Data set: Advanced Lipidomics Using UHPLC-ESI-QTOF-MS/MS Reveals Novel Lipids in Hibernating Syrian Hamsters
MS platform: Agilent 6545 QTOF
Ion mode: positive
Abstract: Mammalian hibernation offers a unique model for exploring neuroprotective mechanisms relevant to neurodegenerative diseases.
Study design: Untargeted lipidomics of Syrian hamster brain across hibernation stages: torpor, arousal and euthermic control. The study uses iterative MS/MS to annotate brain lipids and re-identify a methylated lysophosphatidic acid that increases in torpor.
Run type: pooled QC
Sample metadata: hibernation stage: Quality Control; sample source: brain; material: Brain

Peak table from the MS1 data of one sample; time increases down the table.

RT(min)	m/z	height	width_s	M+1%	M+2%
2.32	315.232	9.2e2	4	-	-
2.32	258.278	8.3e2	5	-	-
2.34	333.242	3.9e3	5	23	-
2.34	455.299	2.5e3	7	36	-
2.34	401.291	2.4e3	7	33	-
2.34	600.469	2.3e3	7	-	-
2.34	570.355	1.6e3	8	36	-
2.34	352.297	1.2e3	6	-	-
2.34	450.357	8.8e2	6	-	-
2.34	546.355	8.7e2	8	-	-
2.35	391.295	2.7e3	4	-	-
2.35	382.243	1.3e3	15	-	-
2.37	508.340	3.2e3	6	37	-
2.37	397.230	1.1e3	14	-	-
2.37	473.372	7.8e2	7	-	-
2.39	475.339	7.4e3	7	37	-
2.39	417.286	7.3e3	6	25	-
2.39	407.255	4.1e3	4	29	-
2.39	435.287	2.5e3	5	-	-
2.39	439.268	2.1e3	7	-	-
2.39	483.319	1.8e3	3	-	-
2.39	377.235	1.6e3	4	-	-
2.39	418.314	1.3e3	14	-	-
2.39	564.330	7.7e2	4	-	-
2.40	554.392	7.9e3	5	32	6
2.40	459.378	2.6e3	5	28	-
2.40	309.223	2.5e3	12	28	-
2.40	413.204	2.5e3	6	-	-
2.40	600.325	1.4e3	5	-	-
2.40	457.187	1.2e3	5	-	-
2.40	578.344	9.1e2	7	-	-
2.42	285.226	8.6e3	24	25	-
2.42	373.212	6.2e3	6	25	-
2.42	346.274	4.9e3	5	29	-
2.42	455.214	3.0e3	6	27	-
2.42	723.432	2.1e3	4	52	-
2.42	409.320	2.0e3	6	-	-
2.42	493.169	1.9e3	5	-	-
2.42	367.198	1.6e3	4	-	-
2.42	351.229	1.5e3	6	-	-
2.42	423.335	1.4e3	6	-	-
2.42	561.159	1.3e3	4	-	-
2.42	515.152	1.3e3	5	-	-
2.42	495.206	1.0e3	5	-	-
2.42	479.176	1.0e3	6	-	-
2.42	161.096	9.0e2	7	-	-
2.44	923.012	7.2e3	492	-	-
2.44	417.310	4.3e3	14	-	-
2.44	512.415	3.5e3	16	35	-
2.44	393.311	3.0e3	6	35	81
2.45	357.240	6.4e3	7	27	-
2.45	504.308	1.2e3	7	33	-
2.45	466.293	9.3e2	5	-	-
2.47	498.804	4.9e3	5	60	-
2.47	411.321	8.2e2	22	-	-
2.49	329.280	5.2e3	5	20	-
2.49	996.599	1.7e3	7	62	-
2.50	528.308	3.0e3	9	-	-
2.50	476.274	2.9e3	5	31	-
2.50	498.257	1.4e3	5	-	-
2.50	313.274	1.2e3	8	-	-
2.50	457.411	9.9e2	7	-	-
2.52	298.274	5.3e3	6	23	-
2.52	546.355	4.8e3	6	32	-
2.52	496.421	1.8e3	6	-	-
2.52	399.358	1.8e3	8	-	-
2.52	356.326	1.6e3	5	-	-
2.52	352.296	1.1e3	9	-	-
2.54	282.279	6.6e3	6	23	-
2.54	381.240	5.3e3	4	-	-
2.54	342.251	4.5e3	6	25	-
2.54	342.337	2.6e3	7	27	-
2.54	376.284	2.0e3	5	-	-
2.54	580.360	1.7e3	7	-	-
2.54	451.281	1.3e3	5	38	-
2.54	251.199	1.2e3	4	-	-
2.54	377.287	9.8e2	4	-	-
2.54	463.338	9.8e2	17	-	-
2.54	591.403	9.6e2	6	-	-
2.55	570.355	6.3e3	5	29	-
2.55	424.363	4.4e3	201	25	-
2.55	393.311	2.9e3	5	-	-
2.55	433.272	2.6e3	5	-	-
2.55	267.210	2.6e3	5	-	-
2.57	594.376	2.3e3	7	46	-
2.57	509.335	1.9e3	5	-	-
2.57	377.328	1.0e3	33	-	-
2.57	433.187	1.0e3	5	-	-
2.57	533.349	7.8e2	7	-	-
2.59	349.211	5.7e3	5	21	-
2.59	322.273	2.9e3	6	-	-
2.59	423.336	2.8e3	6	-	-
2.59	431.214	2.6e3	5	-	-
2.59	389.204	1.8e3	6	-	-
2.59	437.352	1.2e3	7	-	-
2.59	343.195	1.1e3	5	-	-
2.60	534.296	7.5e3	4	23	-
2.60	600.324	7.4e3	5	27	-
2.60	504.308	4.4e3	7	30	-
2.60	395.305	3.1e3	7	-	-
